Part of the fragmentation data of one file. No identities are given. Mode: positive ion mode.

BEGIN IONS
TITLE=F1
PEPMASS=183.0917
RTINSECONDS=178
95.0855 262
123.0805 999
165.0910 169
183.0922 480
END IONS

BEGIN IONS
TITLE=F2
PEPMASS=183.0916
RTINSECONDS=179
43.0178 23
95.0856 46
123.0805 130
137.0964 13
183.0917 999
END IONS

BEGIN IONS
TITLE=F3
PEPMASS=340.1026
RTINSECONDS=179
340.1026 999
END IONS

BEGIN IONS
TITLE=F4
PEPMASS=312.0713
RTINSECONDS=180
312.0713 999
END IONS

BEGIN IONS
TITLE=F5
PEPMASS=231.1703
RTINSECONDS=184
86.0964 999
231.1704 242
END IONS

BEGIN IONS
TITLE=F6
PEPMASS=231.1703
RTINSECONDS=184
86.0964 999
231.1704 333
END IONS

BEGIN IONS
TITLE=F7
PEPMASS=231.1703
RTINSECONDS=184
86.0964 999
231.1703 359
END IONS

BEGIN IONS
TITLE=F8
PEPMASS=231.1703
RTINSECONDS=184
86.0964 999
231.1704 351
END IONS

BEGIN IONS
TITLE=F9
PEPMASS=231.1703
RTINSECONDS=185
231.1703 999
END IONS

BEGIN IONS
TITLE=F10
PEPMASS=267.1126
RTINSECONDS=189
156.9954 321
267.1139 999
END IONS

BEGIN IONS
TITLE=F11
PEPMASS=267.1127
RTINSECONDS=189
156.9954 104
221.1073 224
267.1130 999
END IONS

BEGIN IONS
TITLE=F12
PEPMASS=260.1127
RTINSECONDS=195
69.0699 597
86.0964 999
260.1136 288
END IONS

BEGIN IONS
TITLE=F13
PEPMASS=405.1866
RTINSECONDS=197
405.1866 999
END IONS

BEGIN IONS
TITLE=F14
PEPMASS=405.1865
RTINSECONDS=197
246.0973 999
END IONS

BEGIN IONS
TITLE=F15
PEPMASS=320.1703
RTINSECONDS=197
99.0440 999
320.1704 412
END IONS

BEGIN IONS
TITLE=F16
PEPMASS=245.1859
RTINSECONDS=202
86.0964 999
245.1861 325
END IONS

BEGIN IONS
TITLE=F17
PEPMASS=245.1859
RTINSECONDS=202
86.0964 999
245.1860 341
END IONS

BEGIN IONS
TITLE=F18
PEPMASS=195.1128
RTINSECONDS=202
177.1029 111
195.1134 999
END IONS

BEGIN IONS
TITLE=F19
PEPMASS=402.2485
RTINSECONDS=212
69.0699 257
83.0855 174
402.2484 999
END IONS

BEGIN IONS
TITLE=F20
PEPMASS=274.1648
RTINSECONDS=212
274.1648 999
END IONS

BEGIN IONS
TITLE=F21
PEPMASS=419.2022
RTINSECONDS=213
86.0964 473
260.1129 999
288.1078 522
END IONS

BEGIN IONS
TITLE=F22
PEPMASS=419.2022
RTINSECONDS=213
86.0964 747
260.1128 999
288.1078 788
END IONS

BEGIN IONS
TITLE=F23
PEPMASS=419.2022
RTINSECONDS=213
86.0964 999
260.1129 760
END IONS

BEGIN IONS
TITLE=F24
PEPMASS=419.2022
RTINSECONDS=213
86.0964 999
260.1129 608
END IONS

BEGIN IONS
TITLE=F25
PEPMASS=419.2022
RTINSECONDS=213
86.0964 488
260.1129 999
288.1078 524
END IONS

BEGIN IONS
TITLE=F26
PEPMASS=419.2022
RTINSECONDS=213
86.0964 758
260.1129 999
288.1079 821
END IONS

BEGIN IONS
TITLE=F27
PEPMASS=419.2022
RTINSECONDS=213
419.2022 999
END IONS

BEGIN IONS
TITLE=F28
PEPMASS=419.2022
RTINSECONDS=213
86.0964 687
260.1129 999
288.1078 749
END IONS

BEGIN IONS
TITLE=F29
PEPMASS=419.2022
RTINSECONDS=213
86.0964 516
260.1130 999
288.1078 531
END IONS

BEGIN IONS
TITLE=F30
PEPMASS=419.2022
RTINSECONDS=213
86.0964 494
260.1129 999
288.1078 519
END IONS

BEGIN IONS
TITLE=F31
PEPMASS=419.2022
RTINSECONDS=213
86.0964 736
260.1129 999
288.1078 733
END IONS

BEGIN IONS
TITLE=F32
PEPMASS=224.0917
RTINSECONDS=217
206.0812 999
224.0921 979
END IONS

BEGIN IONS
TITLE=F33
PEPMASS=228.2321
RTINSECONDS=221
228.2322 999
END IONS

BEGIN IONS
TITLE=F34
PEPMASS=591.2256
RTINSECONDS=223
519.2407 999
547.2358 673
591.2252 351
END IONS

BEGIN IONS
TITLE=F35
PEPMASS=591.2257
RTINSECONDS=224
88.0756 28
102.0337 48
110.0199 22
116.0705 34
118.0862 32
120.0443 72
130.0499 33
132.1019 20
138.0549 78
158.0811 28
169.0858 21
171.1491 43
176.0917 44
202.0777 999
203.0811 127
203.0856 31
228.2321 77
235.0865 40
290.1420 56
294.1491 109
402.2484 25
586.2703 611
587.2737 168
588.2758 40
591.2256 136
END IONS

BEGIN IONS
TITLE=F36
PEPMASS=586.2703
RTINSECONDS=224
586.2703 999
END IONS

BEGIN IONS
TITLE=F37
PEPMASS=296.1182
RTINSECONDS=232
296.1184 999
END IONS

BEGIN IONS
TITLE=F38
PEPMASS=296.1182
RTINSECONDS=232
296.1182 999
END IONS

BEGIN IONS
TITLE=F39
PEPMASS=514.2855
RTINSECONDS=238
514.2855 999
END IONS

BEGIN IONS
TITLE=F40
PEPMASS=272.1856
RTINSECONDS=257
120.0655 999
272.1855 557
END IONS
